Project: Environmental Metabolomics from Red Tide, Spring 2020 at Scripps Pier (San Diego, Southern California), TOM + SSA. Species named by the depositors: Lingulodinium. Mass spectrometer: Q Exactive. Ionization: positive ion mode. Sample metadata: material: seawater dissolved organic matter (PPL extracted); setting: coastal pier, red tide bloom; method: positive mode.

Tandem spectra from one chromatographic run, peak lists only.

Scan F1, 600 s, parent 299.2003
{79.0548, 28}
{81.0705, 32}
{91.0547, 36}
{93.0704, 42}
{95.0860, 38}
{105.0703, 35}
{107.0859, 23}
{109.1016, 16}
{117.0702, 31}
{119.0858, 34}
{121.1014, 22}
{129.0700, 44}
{131.0857, 39}
{133.1012, 28}
{141.0698, 13}
{143.0855, 38}
{145.1012, 31}
{147.1169, 14}
{155.0855, 19}
{157.1012, 38}
{159.1168, 19}
{169.1012, 27}
{171.1169, 36}
{183.1168, 24}
{185.1324, 24}
{197.1328, 18}
{199.1115, 11}
{199.1484, 14}
{211.1481, 12}
{239.1795, 17}
{243.1381, 13}
{253.1956, 11}
{258.2792, 22}
{263.1792, 14}
{281.1900, 26}
{299.1966, 100}

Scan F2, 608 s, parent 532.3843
{86.0970, 4}
{104.1074, 100}
{132.1020, 20}
{532.3848, 84}

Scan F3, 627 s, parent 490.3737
{79.0546, 1}
{81.0705, 2}
{83.0863, 1}
{85.0290, 1}
{86.0970, 4}
{91.0547, 2}
{93.0705, 1}
{95.0862, 2}
{100.1126, 1}
{104.1075, 100}
{105.0704, 1}
{109.1015, 1}
{119.0859, 2}
{131.0858, 1}
{132.1021, 21}
{133.1018, 1}
{144.1017, 1}
{472.3648, 1}
{490.3674, 85}

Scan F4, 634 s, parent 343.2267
{79.0549, 80}
{81.0705, 64}
{91.0548, 100}
{93.0704, 86}
{95.0497, 31}
{95.0860, 47}
{105.0703, 79}
{107.0495, 78}
{107.0859, 42}
{109.1015, 25}
{117.0702, 80}
{119.0858, 61}
{121.0651, 21}
{121.1015, 26}
{129.0701, 52}
{131.0857, 82}
{133.0649, 38}
{133.1013, 42}
{135.0806, 39}
{141.0699, 31}
{143.0856, 48}
{145.1012, 54}
{147.0805, 25}
{147.1169, 38}
{149.0962, 29}
{155.0855, 33}
{157.1013, 43}
{159.1170, 30}
{169.1013, 44}
{171.1169, 34}
{173.1325, 22}
{181.1011, 23}
{183.1170, 28}
{187.1482, 23}
{325.2161, 67}
{343.2248, 58}

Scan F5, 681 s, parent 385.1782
{95.0862, 3}
{109.1013, 4}
{312.2681, 4}
{354.1898, 3}
{385.1780, 100}

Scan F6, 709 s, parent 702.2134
{75.0268, 2}
{91.0579, 82}
{93.0372, 3}
{114.0738, 4}
{149.0449, 17}
{167.0555, 27}
{207.0327, 1}
{221.0840, 2}
{223.0636, 44}
{225.0429, 40}
{227.0222, 9}
{229.0021, 1}
{239.0948, 4}
{266.9977, 3}
{268.9783, 18}
{281.0508, 12}
{283.0302, 7}
{285.0096, 72}
{297.0823, 9}
{299.0616, 78}
{303.0202, 10}
{324.9866, 6}
{339.0378, 2}
{341.0177, 8}
{342.9969, 7}
{344.9761, 2}
{355.0698, 100}
{359.0284, 73}
{371.1013, 28}
{373.0807, 13}
{415.0369, 1}
{429.0886, 32}
{445.1209, 7}
{447.0992, 2}
{447.3458, 1}

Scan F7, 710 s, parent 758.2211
{78.0676, 3}
{90.1072, 2}
{91.0581, 30}
{149.0447, 17}
{167.0556, 29}
{221.0844, 8}
{225.0437, 13}
{227.0225, 3}
{239.0952, 21}
{273.1878, 3}
{281.0512, 13}
{283.0289, 4}
{285.0093, 8}
{299.0616, 100}
{312.2986, 4}
{324.9863, 4}
{341.0181, 3}
{342.9996, 4}
{344.9770, 10}
{355.0708, 13}
{359.0282, 34}
{373.0807, 3}
{415.0355, 6}
{429.0900, 11}
{503.1100, 6}
{608.1928, 3}
{671.5165, 4}

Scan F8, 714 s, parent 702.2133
{75.0267, 3}
{91.0579, 77}
{91.9516, 1}
{93.0371, 3}
{114.0737, 4}
{149.0450, 16}
{167.0554, 27}
{221.0841, 1}
{223.0637, 45}
{225.0429, 36}
{227.0221, 8}
{229.0018, 2}
{239.0944, 3}
{266.9998, 2}
{268.9780, 17}
{281.0510, 11}
{283.0311, 6}
{285.0096, 68}
{297.0824, 8}
{299.0616, 73}
{303.0209, 11}
{324.9847, 4}
{341.0177, 7}
{342.9969, 6}
{344.9764, 2}
{355.0699, 100}
{359.0284, 81}
{371.0537, 1}
{371.1011, 29}
{373.0810, 11}
{429.0885, 33}
{429.1469, 2}
{445.1185, 7}
{447.0987, 2}
{447.3468, 1}
{522.5242, 1}

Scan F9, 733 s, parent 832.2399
{82.9481, 2}
{91.0580, 43}
{93.0373, 2}
{149.0451, 20}
{167.0557, 23}
{174.7995, 2}
{221.0848, 15}
{225.0430, 20}
{227.0222, 4}
{239.0951, 38}
{268.9785, 7}
{281.0515, 10}
{283.0293, 5}
{285.0094, 33}
{299.0619, 73}
{303.0201, 6}
{324.9865, 3}
{341.0179, 3}
{344.9770, 11}
{355.0701, 100}
{359.0284, 25}
{373.0807, 9}
{415.0362, 9}
{418.9964, 7}
{429.0915, 7}
{600.3306, 3}
{671.0297, 3}

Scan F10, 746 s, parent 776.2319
{75.0271, 2}
{91.0580, 68}
{91.9510, 3}
{93.0373, 3}
{114.0744, 4}
{149.0452, 19}
{167.0557, 26}
{221.0853, 3}
{223.0638, 32}
{225.0430, 30}
{227.0227, 8}
{239.0958, 5}
{267.0005, 2}
{268.9785, 18}
{281.0513, 12}
{283.0304, 6}
{285.0098, 70}
{297.0819, 7}
{299.0617, 93}
{303.0204, 9}
{323.3265, 1}
{324.9886, 6}
{339.0353, 2}
{341.0186, 7}
{343.0000, 5}
{344.9776, 6}
{355.0700, 100}
{359.0286, 61}
{371.1016, 30}
{371.1458, 3}
{373.0802, 11}
{400.8355, 2}
{415.0377, 6}
{429.0891, 23}
{445.1225, 5}
{503.1084, 3}

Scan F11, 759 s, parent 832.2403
{78.0556, 2}
{91.0579, 71}
{97.0654, 3}
{114.0738, 5}
{149.0450, 19}
{167.0552, 38}
{221.0847, 22}
{225.0430, 28}
{227.0222, 7}
{239.0949, 53}
{239.1168, 4}
{268.9793, 12}
{281.0493, 12}
{283.0289, 6}
{285.0091, 42}
{285.0367, 4}
{295.1057, 3}
{299.0616, 95}
{303.0211, 5}
{312.1585, 2}
{312.1990, 4}
{339.0434, 3}
{341.0182, 3}
{344.9766, 15}
{355.0699, 100}
{359.0280, 27}
{373.0820, 13}
{415.0370, 10}
{418.9939, 12}
{429.0892, 7}
{693.7719, 3}

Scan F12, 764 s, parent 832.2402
{78.0364, 3}
{78.0413, 3}
{85.9687, 3}
{91.0579, 66}
{114.0732, 4}
{129.1449, 3}
{149.0445, 21}
{167.0557, 40}
{221.0842, 21}
{225.0425, 25}
{227.0224, 6}
{239.0949, 54}
{256.1946, 3}
{268.9791, 11}
{281.0528, 11}
{283.0311, 10}
{285.0095, 52}
{299.0614, 90}
{303.0200, 7}
{312.1345, 3}
{312.1853, 4}
{312.2221, 5}
{341.0185, 3}
{344.9759, 18}
{355.0699, 100}
{359.0277, 25}
{373.0821, 12}
{415.0362, 13}
{418.9951, 8}
{429.0869, 10}
{480.1748, 3}
{627.2827, 3}

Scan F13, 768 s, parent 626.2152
{75.0266, 2}
{91.0579, 59}
{91.9520, 3}
{93.0371, 3}
{114.0738, 3}
{115.0871, 5}
{149.0448, 9}
{163.0840, 2}
{167.0555, 7}
{221.1038, 2}
{223.0637, 53}
{225.0429, 36}
{227.0227, 6}
{229.0016, 2}
{239.0962, 3}
{260.1234, 2}
{266.9987, 2}
{268.9780, 16}
{281.0512, 12}
{283.0304, 5}
{285.0098, 63}
{297.0830, 6}
{299.0616, 70}
{303.0209, 11}
{311.8298, 2}
{341.0186, 5}
{342.9966, 2}
{355.0699, 100}
{359.0285, 38}
{371.1008, 30}
{373.0802, 12}
{400.9590, 2}
{429.0887, 13}
{445.1208, 3}
{528.9077, 2}
{614.3317, 2}

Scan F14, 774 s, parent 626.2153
{75.0270, 2}
{78.0402, 1}
{87.9493, 1}
{91.0579, 56}
{93.0374, 3}
{114.0736, 3}
{115.0866, 2}
{149.0448, 8}
{156.8824, 1}
{167.0556, 10}
{207.0325, 2}
{223.0638, 43}
{225.0428, 30}
{225.0653, 1}
{227.0221, 8}
{239.0949, 1}
{266.9996, 2}
{268.9780, 15}
{281.0510, 11}
{283.0302, 5}
{285.0095, 56}
{297.0826, 5}
{299.0616, 65}
{303.0202, 9}
{312.2030, 2}
{341.0171, 4}
{342.9971, 2}
{355.0698, 100}
{359.0284, 37}
{371.1014, 23}
{373.0804, 10}
{429.0883, 13}
{445.1209, 4}
